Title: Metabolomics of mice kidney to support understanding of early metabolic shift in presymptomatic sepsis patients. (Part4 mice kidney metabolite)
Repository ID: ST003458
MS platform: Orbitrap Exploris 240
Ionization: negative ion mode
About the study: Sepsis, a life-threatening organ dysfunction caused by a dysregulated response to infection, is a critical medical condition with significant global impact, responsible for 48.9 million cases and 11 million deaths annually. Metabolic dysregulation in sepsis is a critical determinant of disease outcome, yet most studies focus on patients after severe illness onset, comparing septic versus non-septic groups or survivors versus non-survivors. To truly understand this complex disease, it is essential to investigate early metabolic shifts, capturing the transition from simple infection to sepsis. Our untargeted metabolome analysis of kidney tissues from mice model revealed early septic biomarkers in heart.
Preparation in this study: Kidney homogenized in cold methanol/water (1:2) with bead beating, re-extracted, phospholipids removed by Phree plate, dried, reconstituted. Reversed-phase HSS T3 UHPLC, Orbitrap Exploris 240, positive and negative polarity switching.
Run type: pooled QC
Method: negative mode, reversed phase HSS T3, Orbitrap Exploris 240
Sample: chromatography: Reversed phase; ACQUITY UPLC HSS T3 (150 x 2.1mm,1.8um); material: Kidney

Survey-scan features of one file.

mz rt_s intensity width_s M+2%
546.341 428 7.1e4 3 -
627.298 429 6.5e4 3 -
486.207 430 3.3e5 3 -
498.330 430 1.9e5 3 -
470.249 430 1.3e5 7 -
408.191 430 9.6e4 3 -
520.278 430 8.5e4 3 -
435.209 430 8.4e4 3 -
875.467 430 7.8e4 4 -
908.456 430 6.6e4 3 -
571.329 430 4.5e5 3 8
356.255 430 3.2e5 7 -
490.217 430 1.8e5 5 -
832.425 430 1.4e5 3 -
412.201 430 7.6e4 3 -
116.035 430 6.5e4 5 -
239.092 431 4.3e5 3 -
342.240 431 1.2e5 3 -
388.245 431 8.6e4 3 -
195.103 431 7.7e4 3 -
151.113 431 6.7e4 3 -
527.270 432 1.6e5 3 -
789.344 432 1.4e5 3 -
449.254 432 1.2e5 3 -
721.357 432 1.2e5 3 -
413.277 432 1.1e5 3 -
727.332 432 1.0e5 3 -
459.282 432 9.9e4 3 -
738.347 432 8.2e4 3 -
711.327 432 7.6e4 3 -
676.334 432 6.4e4 3 -
476.273 432 6.4e4 3 -
529.250 432 9.9e4 4 -
335.111 432 8.2e4 3 -
415.256 432 6.8e4 4 -
243.124 433 1.3e5 6 -
774.420 433 8.4e4 3 -
543.266 433 7.0e4 3 -
406.198 434 2.6e5 3 -
255.066 434 1.9e5 3 -
575.270 434 8.7e4 3 -
211.098 434 3.4e5 4 -
360.239 434 2.2e5 3 -
183.005 434 1.2e5 3 -
597.326 434 9.0e4 3 -
167.108 434 8.3e4 4 -
390.240 435 3.1e5 4 -
185.082 435 1.5e5 5 -
249.032 435 1.1e5 3 -
935.488 435 1.1e5 3 -
925.459 435 7.7e4 3 -
299.935 436 4.8e5 4 -
484.153 436 2.8e5 3 -
301.931 436 1.7e5 3 -
247.963 436 1.1e5 3 -
281.010 436 9.0e4 3 -
307.968 436 8.1e4 3 -
384.000 436 1.0e5 3 -
471.283 436 7.9e4 3 -
299.096 436 7.6e4 3 -
410.896 436 6.5e4 3 -
224.027 437 4.5e5 3 7
225.025 437 3.3e5 3 -
329.927 437 2.4e5 3 42
125.097 437 1.6e5 3 -
242.038 437 1.4e5 3 -
209.079 437 1.3e5 3 -
503.309 437 1.2e5 3 -
287.044 437 1.1e5 3 -
243.036 437 1.0e5 3 -
803.917 437 9.6e4 3 -
277.015 437 8.0e4 4 -
270.020 437 7.9e4 3 -
287.023 437 7.6e4 3 -
332.020 437 7.2e4 3 -
186.114 438 2.9e5 3 -
225.008 438 1.6e5 4 -
571.297 438 1.1e5 3 -
493.280 438 9.5e4 3 -
457.303 438 7.4e4 3 -
355.010 438 6.5e4 3 -
503.251 439 2.5e5 3 -
487.314 439 1.7e5 3 -
555.301 439 1.6e5 3 -
477.286 439 1.2e5 3 -
348.051 439 1.1e5 3 -
504.304 439 6.8e4 3 -
402.261 440 2.2e5 3 -
356.255 440 2.0e5 3 -
392.232 440 1.2e5 3 -
441.308 440 1.0e5 3 -
470.249 440 7.0e4 3 -
717.394 440 1.2e5 3 -
734.410 441 1.2e5 3 -
145.087 441 6.6e4 3 -
214.145 442 2.4e5 3 -
834.441 442 7.6e4 3 -
303.145 442 6.6e4 3 -
271.061 442 1.8e5 3 -
656.295 442 9.6e4 3 -
